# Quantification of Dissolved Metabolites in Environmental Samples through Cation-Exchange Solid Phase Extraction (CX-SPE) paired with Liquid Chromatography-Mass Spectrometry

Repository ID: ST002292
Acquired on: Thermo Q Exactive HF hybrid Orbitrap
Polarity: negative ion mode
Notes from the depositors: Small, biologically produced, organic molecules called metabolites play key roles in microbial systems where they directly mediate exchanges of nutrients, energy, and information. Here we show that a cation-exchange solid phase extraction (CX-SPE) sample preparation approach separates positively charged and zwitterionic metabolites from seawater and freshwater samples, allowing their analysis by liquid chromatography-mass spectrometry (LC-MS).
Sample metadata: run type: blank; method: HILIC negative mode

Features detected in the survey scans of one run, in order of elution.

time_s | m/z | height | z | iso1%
663 | 294.904 | 1.3e5 | - | -
663 | 334.897 | 6.7e4 | - | -
663 | 184.020 | 5.1e4 | - | -
663 | 200.986 | 4.3e4 | - | -
663 | 232.084 | 3.7e4 | - | -
668 | 146.045 | 4.5e4 | - | -
670 | 191.999 | 5.6e4 | - | -
670 | 94.963 | 4.9e4 | - | -
670 | 184.991 | 3.8e4 | - | -
671 | 241.084 | 4.0e4 | - | -
672 | 114.935 | 1.4e5 | - | -
672 | 244.906 | 4.8e4 | - | -
674 | 190.991 | 8.5e4 | - | -
675 | 228.932 | 2.2e5 | - | -
677 | 94.004 | 5.6e4 | - | -
677 | 188.057 | 4.2e4 | - | -
677 | 97.003 | 4.0e4 | - | -
677 | 199.073 | 3.7e4 | - | -
678 | 115.029 | 3.8e4 | - | -
679 | 257.013 | 6.7e4 | - | -
680 | 61.001 | 2.7e5 | - | -
682 | 61.027 | 8.0e4 | - | -
682 | 167.053 | 5.1e4 | - | -
683 | 212.133 | 7.4e4 | - | -
684 | 267.073 | 8.2e4 | - | -
684 | 61.007 | 4.9e4 | - | -
684 | 377.086 | 4.0e4 | - | -
685 | 235.954 | 2.3e5 | - | -
685 | 211.074 | 7.2e4 | - | -
685 | 256.915 | 7.2e4 | - | -
685 | 108.995 | 6.1e4 | - | -
686 | 288.909 | 3.0e5 | - | -
686 | 134.972 | 1.7e5 | - | -
686 | 313.931 | 1.5e5 | - | -
686 | 373.024 | 1.4e5 | - | -
686 | 114.935 | 1.3e5 | - | -
686 | 287.912 | 9.3e4 | - | -
686 | 350.045 | 7.6e4 | - | -
686 | 212.018 | 7.2e4 | - | -
686 | 218.963 | 6.2e4 | - | -
686 | 196.054 | 5.9e4 | - | -
686 | 116.034 | 5.4e4 | - | -
686 | 217.072 | 5.0e4 | - | -
686 | 139.032 | 5.0e4 | - | -
686 | 195.939 | 4.3e4 | - | -
686 | 383.984 | 3.9e4 | - | -
687 | 174.961 | 2.2e5 | - | -
687 | 370.869 | 1.9e5 | 1 | 31
687 | 311.902 | 1.8e5 | - | -
687 | 194.906 | 1.7e5 | - | -
687 | 138.019 | 1.5e5 | - | -
687 | 141.000 | 1.4e5 | - | -
687 | 312.899 | 1.1e5 | - | -
687 | 209.934 | 1.0e5 | - | -
687 | 294.889 | 8.9e4 | - | -
687 | 268.902 | 7.4e4 | - | -
687 | 366.887 | 6.6e4 | - | -
687 | 354.867 | 6.5e4 | - | -
687 | 332.885 | 5.7e4 | - | -
687 | 175.954 | 5.3e4 | - | -
688 | 64.000 | 8.8e4 | - | -
688 | 78.973 | 8.2e4 | - | -
688 | 129.055 | 8.0e4 | - | -
688 | 329.125 | 4.5e4 | - | -
689 | 90.009 | 3.1e5 | - | -
689 | 147.067 | 2.7e5 | - | -
689 | 162.067 | 2.7e5 | - | -
689 | 138.066 | 2.2e5 | - | -
689 | 198.078 | 2.2e5 | - | -
689 | 177.078 | 2.1e5 | - | -
689 | 144.056 | 2.1e5 | - | -
689 | 116.024 | 1.9e5 | - | -
689 | 172.062 | 1.9e5 | - | -
689 | 190.073 | 1.8e5 | - | -
689 | 61.116 | 1.8e5 | - | -
689 | 161.045 | 1.8e5 | - | -
689 | 93.008 | 1.7e5 | - | -
689 | 146.072 | 1.7e5 | - | -
689 | 119.024 | 1.6e5 | - | -
689 | 216.089 | 1.6e5 | - | -
689 | 160.051 | 1.5e5 | - | -
689 | 225.089 | 1.5e5 | - | -
689 | 108.056 | 1.5e5 | - | -
689 | 184.062 | 1.5e5 | - | -
689 | 135.055 | 1.3e5 | - | -
689 | 183.067 | 1.3e5 | - | -
689 | 234.933 | 1.2e5 | - | -
689 | 135.067 | 1.2e5 | - | -
689 | 185.083 | 1.1e5 | - | -
689 | 228.089 | 1.1e5 | - | -
689 | 201.078 | 1.0e5 | - | -
689 | 119.060 | 1.0e5 | - | -
689 | 165.078 | 1.0e5 | - | -
689 | 133.059 | 9.3e4 | - | -
689 | 160.062 | 9.1e4 | - | -
689 | 196.063 | 8.5e4 | - | -
689 | 205.073 | 8.0e4 | - | -
689 | 243.100 | 8.0e4 | - | -
689 | 156.951 | 7.9e4 | - | -
689 | 227.094 | 7.8e4 | - | -
